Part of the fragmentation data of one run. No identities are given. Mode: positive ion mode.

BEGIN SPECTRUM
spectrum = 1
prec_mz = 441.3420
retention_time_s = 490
ProductMz	RelativeIntensity %
147.0662	32
221.1541	27
240.1534	25
324.9922	42
341.0063	59
341.0207	90
359.0268	40
400.9915	100
429.0792	47
429.0998	32
END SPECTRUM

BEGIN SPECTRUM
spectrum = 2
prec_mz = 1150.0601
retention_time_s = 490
ProductMz	RelativeIntensity %
178.0400	27
282.0402	34
282.0580	28
341.0165	37
355.0675	41
357.0761	41
586.5080	51
736.5904	78
738.6259	100
739.6147	76
END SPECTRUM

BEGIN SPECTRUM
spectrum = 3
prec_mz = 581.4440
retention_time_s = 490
ProductMz	RelativeIntensity %
282.2779	45
287.0859	30
300.2865	32
301.2275	31
397.2755	31
540.4079	38
548.5516	33
563.5078	33
566.5263	34
566.5551	100
END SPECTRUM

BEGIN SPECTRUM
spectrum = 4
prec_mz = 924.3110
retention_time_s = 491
ProductMz	RelativeIntensity %
267.0012	21
281.0517	41
341.0174	50
342.0207	15
355.0694	100
356.0711	33
357.0670	16
371.1013	13
429.0869	30
430.0900	12
END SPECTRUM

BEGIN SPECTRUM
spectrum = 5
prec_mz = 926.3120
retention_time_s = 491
ProductMz	RelativeIntensity %
266.9967	25
281.0514	32
282.0516	18
341.0175	47
342.0182	28
355.0697	100
356.0714	52
357.0667	42
429.0891	23
430.0878	23
END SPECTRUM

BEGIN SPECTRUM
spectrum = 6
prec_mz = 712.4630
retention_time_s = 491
ProductMz	RelativeIntensity %
208.0532	15
209.0797	12
251.1823	15
335.1262	12
336.1419	99
337.1406	26
377.3234	70
378.3206	19
378.3459	9
712.4556	100
END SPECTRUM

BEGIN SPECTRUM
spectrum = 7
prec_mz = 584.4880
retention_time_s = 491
ProductMz	RelativeIntensity %
166.1390	22
211.1393	28
264.2663	48
282.2777	50
304.2711	23
319.2880	24
346.2702	26
371.2251	40
566.5491	100
567.5485	59
END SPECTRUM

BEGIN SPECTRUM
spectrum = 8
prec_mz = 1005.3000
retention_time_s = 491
ProductMz	RelativeIntensity %
269.0016	24
281.0465	20
342.0242	27
343.0033	27
345.0102	32
355.0689	25
357.0750	75
358.0628	22
1003.2147	26
1003.2603	100
END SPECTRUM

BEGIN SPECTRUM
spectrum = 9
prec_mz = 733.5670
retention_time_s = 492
ProductMz	RelativeIntensity %
184.0717	14
251.1790	4
276.2733	3
293.2266	5
318.1342	11
377.3208	29
378.3265	11
474.3741	11
673.5342	5
733.5584	100
END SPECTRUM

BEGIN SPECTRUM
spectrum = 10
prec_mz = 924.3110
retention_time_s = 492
ProductMz	RelativeIntensity %
267.0007	18
281.0504	29
341.0172	58
342.0165	15
355.0705	100
356.0710	31
357.0678	15
371.1023	9
429.0871	28
430.0883	11
END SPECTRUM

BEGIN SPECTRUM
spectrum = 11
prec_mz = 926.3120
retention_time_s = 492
ProductMz	RelativeIntensity %
266.9971	29
281.0512	43
341.0187	53
342.0177	31
343.0157	21
355.0694	100
356.0708	63
357.0667	51
429.0902	25
430.0874	23
END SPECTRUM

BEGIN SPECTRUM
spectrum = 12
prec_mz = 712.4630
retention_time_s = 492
ProductMz	RelativeIntensity %
178.0620	14
208.0561	17
209.0767	15
251.1773	18
335.1272	23
336.1408	100
377.3155	50
378.3254	24
573.4787	21
712.4524	65
END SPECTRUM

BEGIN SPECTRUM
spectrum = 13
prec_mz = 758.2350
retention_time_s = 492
ProductMz	RelativeIntensity %
184.0737	94
221.0850	35
281.0500	100
282.0506	19
341.0190	43
342.0182	17
355.0694	23
416.0369	10
429.0916	13
671.5190	19
END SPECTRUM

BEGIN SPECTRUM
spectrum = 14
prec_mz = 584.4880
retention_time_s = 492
ProductMz	RelativeIntensity %
282.2813	45
294.2169	100
301.2335	58
328.1995	45
371.2214	34
377.3265	39
524.4114	32
542.3632	32
566.5390	60
567.5555	53
END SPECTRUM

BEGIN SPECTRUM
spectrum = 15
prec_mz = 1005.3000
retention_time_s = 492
ProductMz	RelativeIntensity %
284.0516	16
345.0166	21
355.0678	44
356.0739	26
357.0646	29
358.0710	22
359.0684	22
433.0920	17
524.3848	17
1003.2463	100
END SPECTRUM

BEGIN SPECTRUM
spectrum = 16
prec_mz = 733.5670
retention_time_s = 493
ProductMz	RelativeIntensity %
81.0737	3
125.0040	2
184.0740	20
191.0709	3
195.1222	3
318.1269	19
377.3223	28
378.3245	13
474.3720	10
733.5594	100
END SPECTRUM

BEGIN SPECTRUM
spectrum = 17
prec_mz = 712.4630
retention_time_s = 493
ProductMz	RelativeIntensity %
91.0608	9
124.0731	14
335.1364	9
336.1436	100
377.3029	10
377.3232	46
378.3232	31
573.4857	13
669.4547	10
712.4565	53
END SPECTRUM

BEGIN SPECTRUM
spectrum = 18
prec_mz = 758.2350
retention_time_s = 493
ProductMz	RelativeIntensity %
184.0731	98
221.0795	10
281.0517	100
341.0195	39
342.0186	11
355.0706	21
377.3187	12
415.0395	19
429.0905	18
671.5226	24
END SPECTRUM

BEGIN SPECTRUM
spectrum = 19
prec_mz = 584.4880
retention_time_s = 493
ProductMz	RelativeIntensity %
89.0597	81
205.1012	64
252.1918	54
282.2833	75
294.2327	54
301.2374	76
334.3142	83
544.5220	65
566.5504	100
END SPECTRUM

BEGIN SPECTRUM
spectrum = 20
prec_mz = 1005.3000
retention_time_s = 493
ProductMz	RelativeIntensity %
283.0527	33
342.0128	29
345.0145	36
356.0690	42
357.0624	98
358.0698	30
359.0663	28
432.0876	28
1003.2469	100
1003.7672	26
END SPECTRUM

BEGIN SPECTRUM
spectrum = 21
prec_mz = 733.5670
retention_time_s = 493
ProductMz	RelativeIntensity %
83.0847	5
86.0903	4
184.0723	25
276.2536	6
318.1358	27
377.3242	53
378.3186	13
474.3828	13
480.3633	5
733.5577	100
END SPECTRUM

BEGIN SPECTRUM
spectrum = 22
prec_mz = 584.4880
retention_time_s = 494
ProductMz	RelativeIntensity %
89.0598	61
301.2408	37
371.2249	34
372.2382	30
377.3188	100
527.3548	43
END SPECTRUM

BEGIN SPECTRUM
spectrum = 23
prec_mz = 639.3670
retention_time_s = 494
ProductMz	RelativeIntensity %
157.0999	42
249.0755	40
249.1626	48
251.1794	68
263.0537	81
376.3146	47
513.2312	57
514.2330	46
515.2435	78
639.3680	100
END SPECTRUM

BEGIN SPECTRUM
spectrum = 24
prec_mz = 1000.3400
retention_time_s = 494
ProductMz	RelativeIntensity %
266.9985	25
281.0515	50
341.0184	57
342.0185	33
343.0150	22
355.0697	100
356.0696	54
357.0680	38
429.0882	29
430.0883	21
END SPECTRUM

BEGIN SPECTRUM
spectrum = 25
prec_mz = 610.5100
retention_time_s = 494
ProductMz	RelativeIntensity %
133.0899	1
221.0860	1
282.2824	1
355.0680	1
356.0631	1
546.5677	1
592.5635	2
594.5751	1
595.5807	1
610.5167	100
END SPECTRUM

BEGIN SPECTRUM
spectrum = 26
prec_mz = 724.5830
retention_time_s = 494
ProductMz	RelativeIntensity %
259.2430	23
262.2551	30
276.2684	100
277.2711	27
290.2823	17
544.5063	73
545.5115	31
546.5247	34
562.5215	21
685.4325	25
END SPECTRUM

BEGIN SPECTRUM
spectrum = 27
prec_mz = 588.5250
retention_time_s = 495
ProductMz	RelativeIntensity %
306.2785	62
307.2812	20
308.2929	100
309.2785	9
309.2990	21
324.2870	17
325.3008	5
326.3044	60
327.3085	15
588.5280	25
END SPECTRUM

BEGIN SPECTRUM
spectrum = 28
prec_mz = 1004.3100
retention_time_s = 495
ProductMz	RelativeIntensity %
267.0019	39
283.0509	59
342.0131	40
343.0156	65
344.0189	46
355.0601	48
355.0741	60
356.0631	43
357.0640	100
358.0688	71
END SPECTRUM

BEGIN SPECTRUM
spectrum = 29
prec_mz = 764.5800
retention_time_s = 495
ProductMz	RelativeIntensity %
117.0324	27
118.0400	26
135.0455	18
177.0560	100
309.0792	87
327.0906	20
377.3265	17
500.3922	55
502.4001	62
680.3098	34
END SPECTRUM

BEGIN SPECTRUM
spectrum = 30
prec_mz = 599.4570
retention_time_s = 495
ProductMz	RelativeIntensity %
146.1040	2
300.2047	1
317.2102	11
318.2080	2
377.3188	1
499.3744	2
558.4915	2
558.5152	3
559.5059	2
599.4642	100
END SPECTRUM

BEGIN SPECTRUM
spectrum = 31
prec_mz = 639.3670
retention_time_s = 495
ProductMz	RelativeIntensity %
249.0781	43
250.1723	47
251.1805	84
263.0549	100
265.0732	39
375.3056	40
376.3134	52
513.2274	51
515.2423	92
639.3699	77
END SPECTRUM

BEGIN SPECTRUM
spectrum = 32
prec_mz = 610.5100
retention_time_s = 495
ProductMz	RelativeIntensity %
153.0240	76
236.0885	100
594.5820	68
END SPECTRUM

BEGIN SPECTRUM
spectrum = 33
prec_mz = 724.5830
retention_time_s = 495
ProductMz	RelativeIntensity %
259.2410	17
262.2540	53
276.2701	100
277.2693	27
290.2850	13
544.5114	97
545.5107	26
546.5219	34
562.5151	18
685.4348	17
END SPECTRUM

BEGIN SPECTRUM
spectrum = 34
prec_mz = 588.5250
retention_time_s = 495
ProductMz	RelativeIntensity %
306.2802	48
307.2832	9
308.2945	100
309.2966	24
310.2974	2
324.2920	18
325.2935	6
326.3051	43
327.3094	11
588.5297	18
END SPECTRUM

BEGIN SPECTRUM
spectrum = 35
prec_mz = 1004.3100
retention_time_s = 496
ProductMz	RelativeIntensity %
281.0525	33
283.0537	25
341.0158	29
343.0186	38
355.0634	30
356.0695	96
357.0701	100
358.0757	59
359.0632	45
432.0845	26
END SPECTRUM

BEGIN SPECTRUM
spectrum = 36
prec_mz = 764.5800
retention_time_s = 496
ProductMz	RelativeIntensity %
145.0249	78
177.0473	100
177.0588	31
377.3176	65
378.3205	33
482.3944	44
484.4099	35
502.3995	38
502.4168	64
671.4451	34
END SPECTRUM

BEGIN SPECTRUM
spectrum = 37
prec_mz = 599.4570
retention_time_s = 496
ProductMz	RelativeIntensity %
107.0851	1
134.1002	1
317.2085	21
318.2048	3
499.3603	2
499.3831	2
500.3786	3
558.4854	3
558.5120	7
599.4643	100
END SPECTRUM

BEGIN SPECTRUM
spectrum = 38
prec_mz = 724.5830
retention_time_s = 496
ProductMz	RelativeIntensity %
259.2407	10
262.2526	76
276.2687	94
277.2757	11
544.5088	100
545.5173	25
546.5195	34
547.5278	13
562.5185	18
685.4343	11
END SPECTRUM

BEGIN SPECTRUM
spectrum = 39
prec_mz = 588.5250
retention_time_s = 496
ProductMz	RelativeIntensity %
306.2777	57
307.2830	14
308.2951	100
309.2731	5
309.2978	23
324.2900	22
325.2917	7
326.3049	50
327.3083	10
588.5313	22
END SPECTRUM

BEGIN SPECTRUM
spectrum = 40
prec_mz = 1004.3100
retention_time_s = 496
ProductMz	RelativeIntensity %
269.0018	25
281.0500	37
283.0480	20
341.0127	21
343.0180	45
355.0684	22
356.0656	27
357.0650	100
358.0649	44
431.0873	25
END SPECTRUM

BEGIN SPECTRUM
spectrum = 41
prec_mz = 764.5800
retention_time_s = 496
ProductMz	RelativeIntensity %
145.0289	100
163.0424	66
177.0577	54
178.0477	56
309.0810	78
310.0802	49
500.3884	55
502.4062	98
650.4993	50
724.4664	64
END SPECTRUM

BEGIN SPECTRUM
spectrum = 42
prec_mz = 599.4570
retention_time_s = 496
ProductMz	RelativeIntensity %
107.0878	4
175.1437	2
245.2330	3
317.2092	28
319.2661	2
431.3701	2
478.3557	1
499.3665	2
558.5097	1
599.4655	100
END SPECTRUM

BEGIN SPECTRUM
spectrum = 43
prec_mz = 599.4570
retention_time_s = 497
ProductMz	RelativeIntensity %
81.0747	3
89.0566	4
133.0900	4
149.0899	3
254.2504	3
317.2085	25
318.1995	4
318.2173	5
560.5150	8
599.4630	100
END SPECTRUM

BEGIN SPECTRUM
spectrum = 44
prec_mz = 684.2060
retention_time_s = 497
ProductMz	RelativeIntensity %
207.0324	24
221.0863	31
281.0535	23
341.0174	100
342.0205	33
343.0173	22
355.0707	66
356.0704	17
429.0885	72
430.0894	26
END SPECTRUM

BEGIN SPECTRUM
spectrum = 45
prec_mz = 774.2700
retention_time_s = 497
ProductMz	RelativeIntensity %
267.0001	31
281.0496	39
341.0174	38
342.0175	13
343.0175	8
355.0691	100
356.0694	37
357.0695	19
429.0867	34
430.0886	13
END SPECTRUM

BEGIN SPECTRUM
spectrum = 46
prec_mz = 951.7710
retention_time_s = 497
ProductMz	RelativeIntensity %
337.2284	67
353.2455	47
355.0821	41
400.9659	38
642.3566	40
655.4761	73
655.5017	39
661.9564	47
671.4807	100
672.4833	49
END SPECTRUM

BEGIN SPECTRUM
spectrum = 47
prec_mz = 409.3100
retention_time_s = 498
ProductMz	RelativeIntensity %
67.0592	54
81.0705	43
135.1186	39
201.1249	46
237.1343	40
247.1391	43
269.1831	61
295.2258	44
377.2374	53
409.3069	100
END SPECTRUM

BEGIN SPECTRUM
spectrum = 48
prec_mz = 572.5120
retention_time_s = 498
ProductMz	RelativeIntensity %
264.2695	14
265.2491	5
282.2789	42
283.2798	6
300.2890	16
536.5022	20
537.5087	5
554.5131	100
555.5198	40
556.5236	6
END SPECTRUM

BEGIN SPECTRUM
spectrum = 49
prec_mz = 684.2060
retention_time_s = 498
ProductMz	RelativeIntensity %
207.0325	18
221.0842	23
281.0508	14
341.0182	100
342.0118	15
343.0121	19
355.0666	37
429.0869	60
430.0898	20
431.0854	18
END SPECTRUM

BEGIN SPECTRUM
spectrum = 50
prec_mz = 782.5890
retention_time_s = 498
ProductMz	RelativeIntensity %
86.0966	8
125.0004	3
184.0741	100
185.0770	6
186.0689	2
END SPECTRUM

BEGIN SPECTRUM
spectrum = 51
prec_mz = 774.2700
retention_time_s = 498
ProductMz	RelativeIntensity %
267.0024	22
281.0508	38
341.0195	30
342.0181	9
355.0696	100
356.0704	40
357.0698	18
371.1010	11
429.0910	17
430.0880	16
END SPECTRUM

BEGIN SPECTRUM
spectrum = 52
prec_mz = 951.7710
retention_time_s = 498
ProductMz	RelativeIntensity %
277.2079	38
281.0548	36
337.2448	29
355.0651	51
430.0995	36
654.4916	29
655.4821	100
663.3176	34
670.4554	48
671.4934	56
END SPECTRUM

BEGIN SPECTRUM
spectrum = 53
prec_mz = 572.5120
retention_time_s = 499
ProductMz	RelativeIntensity %
264.2708	10
265.2544	4
282.2791	45
283.2849	10
300.2887	20
536.5011	16
537.5167	6
554.5139	100
555.5178	45
556.5165	7
END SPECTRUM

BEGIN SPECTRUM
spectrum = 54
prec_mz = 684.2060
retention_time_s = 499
ProductMz	RelativeIntensity %
221.0857	39
341.0181	100
342.0179	29
343.0158	15
355.0687	46
356.0678	18
357.0669	12
429.0895	54
430.0881	23
431.0918	16
END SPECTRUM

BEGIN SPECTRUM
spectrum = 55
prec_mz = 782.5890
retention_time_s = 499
ProductMz	RelativeIntensity %
86.0969	6
184.0726	100
185.0762	5
407.1607	3
408.1632	4
780.5698	2
END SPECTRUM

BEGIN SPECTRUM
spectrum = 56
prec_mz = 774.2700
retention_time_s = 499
ProductMz	RelativeIntensity %
266.9986	23
281.0518	37
341.0183	30
343.0167	11
355.0702	100
356.0698	33
357.0708	20
371.1018	10
429.0911	24
430.0875	11
END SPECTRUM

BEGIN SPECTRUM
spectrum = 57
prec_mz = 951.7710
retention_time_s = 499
ProductMz	RelativeIntensity %
147.1152	22
337.2241	43
337.2415	30
341.0132	27
353.2294	32
521.3406	20
609.5587	23
655.4655	74
671.4892	100
672.4922	27
END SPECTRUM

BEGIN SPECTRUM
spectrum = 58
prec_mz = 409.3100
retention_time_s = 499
ProductMz	RelativeIntensity %
83.0833	68
133.0980	78
147.1166	54
175.1458	73
181.0958	73
197.0887	53
210.1370	99
228.2389	54
268.1689	61
273.2465	100
END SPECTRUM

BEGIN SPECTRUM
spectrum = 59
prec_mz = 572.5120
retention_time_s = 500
ProductMz	RelativeIntensity %
264.2676	17
265.2562	7
282.2807	47
300.2854	6
301.2958	10
536.5038	18
537.5106	9
554.5139	100
555.5156	44
556.5073	5
END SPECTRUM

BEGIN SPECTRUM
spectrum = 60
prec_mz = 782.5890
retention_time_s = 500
ProductMz	RelativeIntensity %
86.0956	5
125.0013	3
184.0735	100
185.0751	9
408.1579	6
END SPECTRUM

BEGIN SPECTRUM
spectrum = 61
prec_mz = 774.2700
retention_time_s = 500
ProductMz	RelativeIntensity %
207.0291	8
267.0002	20
281.0485	36
341.0192	55
355.0693	100
356.0704	36
357.0714	18
371.1013	12
429.0890	25
430.0924	9
END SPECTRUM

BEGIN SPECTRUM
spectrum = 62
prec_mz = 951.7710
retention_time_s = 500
ProductMz	RelativeIntensity %
338.2761	49
353.2100	86
543.2643	50
576.1550	53
662.1808	72
669.4983	53
671.4760	65
672.4921	100
914.0098	48
919.6858	57
END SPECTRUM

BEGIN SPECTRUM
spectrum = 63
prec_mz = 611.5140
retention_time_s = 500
ProductMz	RelativeIntensity %
328.2611	1
611.5206	100
END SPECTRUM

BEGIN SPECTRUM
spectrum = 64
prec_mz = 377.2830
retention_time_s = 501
ProductMz	RelativeIntensity %
171.1139	26
183.1149	39
197.1329	32
211.1496	20
225.1599	40
251.1803	79
252.1892	70
253.1979	100
293.2237	40
307.2350	22
END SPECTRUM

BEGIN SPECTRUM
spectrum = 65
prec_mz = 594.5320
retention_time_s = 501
ProductMz	RelativeIntensity %
178.0884	1
281.1954	1
306.2863	1
312.2876	4
314.3046	1
315.2368	2
554.3936	6
555.3915	1
594.5407	100
END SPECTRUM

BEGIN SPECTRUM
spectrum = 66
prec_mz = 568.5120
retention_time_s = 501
ProductMz	RelativeIntensity %
89.0619	64
309.2883	39
312.2836	100
371.2216	25
389.1044	31
530.2539	38
550.5496	32
554.4946	36
554.5206	67
566.5422	39
END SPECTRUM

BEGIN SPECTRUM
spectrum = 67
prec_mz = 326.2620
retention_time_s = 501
ProductMz	RelativeIntensity %
98.9614	17
215.8909	35
217.8864	39
243.8809	68
268.9759	17
285.1019	100
286.0994	13
308.2607	17
308.2936	21
309.2790	38
END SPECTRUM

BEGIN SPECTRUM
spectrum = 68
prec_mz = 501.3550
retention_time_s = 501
ProductMz	RelativeIntensity %
221.0865	17
281.0527	100
282.0526	48
283.0450	25
326.9686	11
341.0047	27
376.2335	10
400.0055	8
415.0306	31
417.0437	12
END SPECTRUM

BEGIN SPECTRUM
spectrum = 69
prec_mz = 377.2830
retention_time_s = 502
ProductMz	RelativeIntensity %
157.1024	44
183.1160	45
199.1472	27
223.1450	37
251.1818	62
252.1792	29
252.1933	26
253.1941	71
293.2241	100
294.2271	34
END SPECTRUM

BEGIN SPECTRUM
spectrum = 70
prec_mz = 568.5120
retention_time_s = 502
ProductMz	RelativeIntensity %
133.0829	36
177.1090	33
282.2869	35
287.2604	40
311.2824	31
312.2885	100
371.2292	58
458.2773	48
513.3557	32
550.5441	44
END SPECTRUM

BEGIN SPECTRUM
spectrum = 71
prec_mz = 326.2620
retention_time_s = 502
ProductMz	RelativeIntensity %
215.8871	75
217.8867	30
243.8811	46
245.8784	35
246.8854	16
268.9833	25
285.0972	100
285.1141	13
286.1105	28
309.2733	20
END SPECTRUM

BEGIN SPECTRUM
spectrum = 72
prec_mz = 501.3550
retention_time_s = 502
ProductMz	RelativeIntensity %
73.0484	7
147.0630	9
147.0732	8
281.0484	100
282.0572	12
283.0543	7
326.9652	11
341.0013	8
415.0493	7
416.0405	6
END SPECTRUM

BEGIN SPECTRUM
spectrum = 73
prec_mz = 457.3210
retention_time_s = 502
ProductMz	RelativeIntensity %
161.1302	45
179.0733	41
201.1665	40
203.1057	97
331.2364	56
401.0007	34
402.0282	51
415.0784	100
415.3894	59
440.3324	51
END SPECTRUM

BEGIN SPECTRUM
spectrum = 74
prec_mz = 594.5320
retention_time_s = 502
ProductMz	RelativeIntensity %
171.1162	27
311.2868	34
312.2902	100
314.3033	43
315.2311	66
316.2354	30
339.2885	27
554.3736	27
554.4014	60
555.4104	74
END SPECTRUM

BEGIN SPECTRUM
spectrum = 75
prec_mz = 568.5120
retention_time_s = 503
ProductMz	RelativeIntensity %
133.0850	32
306.2648	33
312.2873	56
337.0767	52
371.2166	64
429.4526	33
435.1252	38
527.3511	35
550.5546	100
554.5176	56
END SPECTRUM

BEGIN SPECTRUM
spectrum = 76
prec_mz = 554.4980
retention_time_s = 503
ProductMz	RelativeIntensity %
133.0846	40
223.1527	17
225.1669	18
282.2874	55
301.2278	20
371.2259	37
371.2456	24
415.1368	16
514.3542	16
554.5010	100
END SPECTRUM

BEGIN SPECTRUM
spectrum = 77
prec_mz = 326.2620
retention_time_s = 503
ProductMz	RelativeIntensity %
98.9612	18
215.8878	62
217.8846	15
243.8827	92
245.8786	41
268.9811	22
285.1038	100
286.1027	24
308.2743	18
309.2824	21
END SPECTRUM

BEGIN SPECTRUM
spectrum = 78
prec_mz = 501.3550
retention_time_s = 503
ProductMz	RelativeIntensity %
221.0807	35
275.1179	39
281.0435	100
282.0575	30
341.0275	24
400.9843	23
415.0281	24
416.0346	48
439.3282	33
445.8015	36
END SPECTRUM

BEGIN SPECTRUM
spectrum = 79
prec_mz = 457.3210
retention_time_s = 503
ProductMz	RelativeIntensity %
266.2337	49
278.2497	61
281.0086	85
397.3781	99
397.3967	65
400.9737	69
403.1984	100
415.4006	53
415.4183	51
428.3331	59
END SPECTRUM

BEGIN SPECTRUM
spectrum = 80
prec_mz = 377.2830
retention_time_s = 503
ProductMz	RelativeIntensity %
183.1183	15
223.1463	16
225.1667	21
237.1622	14
251.1789	100
252.1867	51
253.1922	20
254.1954	23
265.1956	15
293.2331	41
END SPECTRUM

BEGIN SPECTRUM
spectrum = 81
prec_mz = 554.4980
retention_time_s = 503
ProductMz	RelativeIntensity %
142.1218	19
177.1597	24
178.0810	100
239.1486	21
262.2560	26
273.1847	22
282.2807	28
375.1959	22
385.2371	20
440.2359	21
END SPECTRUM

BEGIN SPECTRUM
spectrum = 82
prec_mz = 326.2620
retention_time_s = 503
ProductMz	RelativeIntensity %
202.8591	17
215.8908	62
216.8874	16
217.8833	20
243.8811	57
245.8795	51
268.9762	15
285.1002	100
286.1000	17
307.2827	27
END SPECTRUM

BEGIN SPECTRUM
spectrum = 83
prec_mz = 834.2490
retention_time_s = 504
ProductMz	RelativeIntensity %
223.0630	12
266.9991	24
281.0515	54
282.0511	10
341.0200	54
342.0201	13
355.0701	100
356.0712	39
357.0694	18
429.0869	23
END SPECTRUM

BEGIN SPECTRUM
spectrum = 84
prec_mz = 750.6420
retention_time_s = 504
ProductMz	RelativeIntensity %
236.1481	8
376.1729	6
377.3166	13
470.3609	7
470.3836	9
480.3702	16
488.3947	100
489.3958	23
498.3782	20
499.3761	8
END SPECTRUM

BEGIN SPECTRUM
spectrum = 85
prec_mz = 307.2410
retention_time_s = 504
ProductMz	RelativeIntensity %
267.0007	100
267.9983	30
269.0000	31
END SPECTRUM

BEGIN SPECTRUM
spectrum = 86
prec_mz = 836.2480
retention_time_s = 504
ProductMz	RelativeIntensity %
266.9989	24
281.0501	45
282.0513	31
341.0164	61
342.0150	23
343.0131	18
355.0691	100
356.0683	63
357.0690	50
429.0883	17
END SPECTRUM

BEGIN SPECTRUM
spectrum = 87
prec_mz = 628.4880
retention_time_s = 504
ProductMz	RelativeIntensity %
89.0621	2
243.2060	1
262.2598	1
306.2702	2
568.4742	2
569.4788	1
588.5153	1
588.5455	2
589.4228	1
628.4900	100
END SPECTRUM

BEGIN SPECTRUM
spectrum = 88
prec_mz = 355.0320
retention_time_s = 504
ProductMz	RelativeIntensity %
256.8690	12
257.1274	13
263.2382	13
266.9996	100
268.9925	21
283.1761	13
285.0139	16
315.0879	19
341.0068	18
341.0488	13
END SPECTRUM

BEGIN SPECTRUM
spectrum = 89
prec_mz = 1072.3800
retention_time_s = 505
ProductMz	RelativeIntensity %
266.9993	26
281.0521	45
341.0163	46
355.0703	100
356.0627	18
356.0795	14
357.0662	26
371.0999	10
429.0893	24
430.0922	12
END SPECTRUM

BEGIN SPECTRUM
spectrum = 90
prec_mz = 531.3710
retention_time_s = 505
ProductMz	RelativeIntensity %
262.2568	59
276.2684	88
277.2719	34
359.7882	43
361.7882	30
411.2726	47
449.7986	100
451.7965	43
475.0079	34
514.2125	31
END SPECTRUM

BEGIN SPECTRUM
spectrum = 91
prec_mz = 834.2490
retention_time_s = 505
ProductMz	RelativeIntensity %
223.0637	11
266.9991	23
281.0516	46
341.0179	45
342.0192	13
355.0694	100
356.0681	33
357.0659	19
371.0987	15
429.0883	26
END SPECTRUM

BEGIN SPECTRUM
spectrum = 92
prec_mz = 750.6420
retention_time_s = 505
ProductMz	RelativeIntensity %
470.3836	28
480.3677	15
488.3946	100
489.3981	29
498.3799	31
499.3829	9
END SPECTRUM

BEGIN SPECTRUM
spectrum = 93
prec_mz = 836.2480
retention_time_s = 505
ProductMz	RelativeIntensity %
266.9987	34
281.0515	54
282.0526	25
341.0165	47
342.0179	24
355.0688	100
356.0701	70
357.0677	54
429.0907	23
430.0896	21
END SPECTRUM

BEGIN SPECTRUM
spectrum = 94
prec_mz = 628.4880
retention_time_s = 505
ProductMz	RelativeIntensity %
177.1067	2
317.2027	2
351.1604	1
373.1144	1
378.3266	1
527.3607	2
568.4801	3
569.4711	1
622.0791	1
628.4886	100
END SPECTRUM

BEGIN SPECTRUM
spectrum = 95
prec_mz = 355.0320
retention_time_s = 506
ProductMz	RelativeIntensity %
164.8768	11
215.8669	35
215.8837	11
235.8418	12
242.1720	11
254.8682	22
267.0015	100
268.0054	36
269.0007	18
293.1893	19
END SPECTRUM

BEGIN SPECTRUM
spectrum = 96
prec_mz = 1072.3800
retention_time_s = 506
ProductMz	RelativeIntensity %
267.0015	26
281.0520	29
282.0496	11
341.0184	63
342.0222	16
355.0705	100
356.0734	21
357.0669	13
429.0885	29
430.0902	12
END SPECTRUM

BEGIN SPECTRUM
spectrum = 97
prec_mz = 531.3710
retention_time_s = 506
ProductMz	RelativeIntensity %
170.9935	8
315.8025	9
316.7989	12
359.7978	6
361.7928	28
404.7934	26
406.7973	36
411.2747	100
449.7850	22
451.7920	13
END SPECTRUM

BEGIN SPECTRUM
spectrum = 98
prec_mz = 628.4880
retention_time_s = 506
ProductMz	RelativeIntensity %
89.0593	13
121.1048	3
133.1007	4
378.3301	4
415.2447	4
415.2666	3
568.4825	4
573.5341	4
588.5341	5
628.4896	100
END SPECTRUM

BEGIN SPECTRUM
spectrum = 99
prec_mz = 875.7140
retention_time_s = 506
ProductMz	RelativeIntensity %
301.2059	7
521.4356	10
579.4307	24
579.4493	12
580.4434	10
581.4415	10
581.4664	11
595.4713	9
597.4557	14
875.7067	100
END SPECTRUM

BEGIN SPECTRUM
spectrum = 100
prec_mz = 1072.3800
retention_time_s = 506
ProductMz	RelativeIntensity %
223.0663	27
266.9951	17
281.0527	54
341.0184	63
342.0193	17
355.0712	100
356.0700	32
357.0638	9
429.0869	16
430.0921	14
END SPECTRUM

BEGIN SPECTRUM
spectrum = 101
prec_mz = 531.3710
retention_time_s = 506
ProductMz	RelativeIntensity %
214.9184	33
316.7968	44
359.8015	26
361.7940	100
377.7859	26
404.7931	84
406.7917	79
411.2749	74
449.7903	59
451.7885	94
END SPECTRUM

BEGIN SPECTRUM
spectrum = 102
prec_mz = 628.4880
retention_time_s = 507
ProductMz	RelativeIntensity %
140.0330	27
162.0455	23
183.0559	21
214.9174	26
562.1036	22
567.2311	21
581.9695	24
602.8340	25
620.3828	20
628.4953	100
END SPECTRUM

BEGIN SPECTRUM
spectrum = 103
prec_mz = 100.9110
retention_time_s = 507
ProductMz	RelativeIntensity %
52.9149	69
59.6039	67
60.0736	61
60.4848	66
66.7632	79
76.1810	66
80.5315	72
83.1476	100
88.9535	67
89.6687	78
END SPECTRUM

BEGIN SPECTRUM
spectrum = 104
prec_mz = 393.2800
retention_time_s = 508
ProductMz	RelativeIntensity %
173.0946	9
251.1746	12
253.1590	10
254.8678	40
255.8721	10
267.1754	23
268.1823	100
269.1907	32
270.1927	9
312.8077	19
END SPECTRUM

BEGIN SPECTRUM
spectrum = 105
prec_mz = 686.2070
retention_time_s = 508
ProductMz	RelativeIntensity %
221.0906	27
281.0504	29
341.0177	100
342.0185	75
343.0165	72
355.0684	37
356.0719	34
429.0864	36
430.0809	33
431.0885	44
END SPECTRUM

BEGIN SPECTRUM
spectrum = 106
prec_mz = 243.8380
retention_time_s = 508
ProductMz	RelativeIntensity %
114.9577	61
116.9511	77
133.9269	51
140.8710	56
164.9004	100
164.9262	71
185.8894	77
185.9020	70
203.0792	39
204.9985	47
END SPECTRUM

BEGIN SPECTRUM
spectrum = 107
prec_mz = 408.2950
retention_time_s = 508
ProductMz	RelativeIntensity %
133.1013	55
173.0972	81
187.1109	75
188.1188	80
225.1575	50
251.1741	70
281.1901	73
282.1920	78
283.2071	96
393.3105	100
END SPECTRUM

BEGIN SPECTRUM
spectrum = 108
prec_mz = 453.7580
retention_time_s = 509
ProductMz	RelativeIntensity %
284.7839	35
293.7587	31
311.8687	31
370.8568	42
370.9889	100
371.9378	31
373.9901	31
374.9802	35
413.2682	90
414.9944	31
END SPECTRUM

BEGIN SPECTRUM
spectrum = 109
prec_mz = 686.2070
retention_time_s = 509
ProductMz	RelativeIntensity %
221.0833	37
341.0158	100
342.0178	75
343.0159	82
355.0684	44
356.0658	44
357.0676	32
429.0876	36
430.0878	58
431.0885	53
END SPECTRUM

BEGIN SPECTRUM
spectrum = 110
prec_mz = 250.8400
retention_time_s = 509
ProductMz	RelativeIntensity %
137.9643	25
167.8633	36
192.9824	47
195.1164	100
196.1190	38
209.1394	45
223.1440	28
235.1464	33
236.1524	28
237.1656	37
END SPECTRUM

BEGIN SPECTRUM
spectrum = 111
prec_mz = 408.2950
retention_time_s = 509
ProductMz	RelativeIntensity %
133.0996	42
173.0972	69
188.1180	100
251.1817	50
282.1958	42
283.2035	99
310.7982	43
327.2030	52
393.3128	55
394.3146	49
END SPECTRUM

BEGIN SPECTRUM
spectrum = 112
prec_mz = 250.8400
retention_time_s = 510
ProductMz	RelativeIntensity %
155.0876	51
157.1001	53
169.8628	46
192.9820	71
194.9595	40
195.1164	100
201.0476	89
209.1371	65
235.1464	38
237.1642	37
END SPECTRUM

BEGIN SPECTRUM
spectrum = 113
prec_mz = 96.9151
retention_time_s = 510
ProductMz	RelativeIntensity %
52.6307	60
55.1826	54
55.9545	48
60.5764	63
61.9396	54
62.2714	46
82.1546	100
82.8603	74
89.2012	49
91.5474	46
END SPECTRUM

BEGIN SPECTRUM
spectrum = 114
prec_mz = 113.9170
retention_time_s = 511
ProductMz	RelativeIntensity %
89.1137	100
END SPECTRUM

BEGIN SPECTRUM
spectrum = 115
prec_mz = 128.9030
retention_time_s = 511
ProductMz	RelativeIntensity %
72.9373	10
88.0079	4
100.9552	3
109.9698	9
112.9680	8
113.9649	100
114.0618	4
115.9622	13
116.9691	2
124.9626	8
END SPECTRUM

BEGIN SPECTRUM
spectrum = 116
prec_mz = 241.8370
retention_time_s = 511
ProductMz	RelativeIntensity %
144.8638	100
159.0251	57
162.8775	45
162.9105	36
168.0296	41
172.8595	39
184.8644	43
185.8941	93
194.9314	40
201.0359	57
END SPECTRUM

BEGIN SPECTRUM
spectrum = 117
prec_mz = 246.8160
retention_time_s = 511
ProductMz	RelativeIntensity %
167.8606	18
187.0236	21
188.0241	53
188.9047	100
190.9352	19
192.9738	25
201.0427	52
206.9140	78
207.0280	18
235.1516	35
END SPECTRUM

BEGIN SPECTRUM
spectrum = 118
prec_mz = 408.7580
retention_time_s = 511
ProductMz	RelativeIntensity %
170.0048	30
240.0812	27
246.8604	28
327.1302	43
335.1636	100
336.1670	29
368.2299	49
369.1957	27
369.2418	37
370.9849	34
END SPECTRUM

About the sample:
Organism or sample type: Lecanicillium psalliotae
Instrument: Xevo TQ MS
Run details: strain: H35; medium: brown rice
Dataset: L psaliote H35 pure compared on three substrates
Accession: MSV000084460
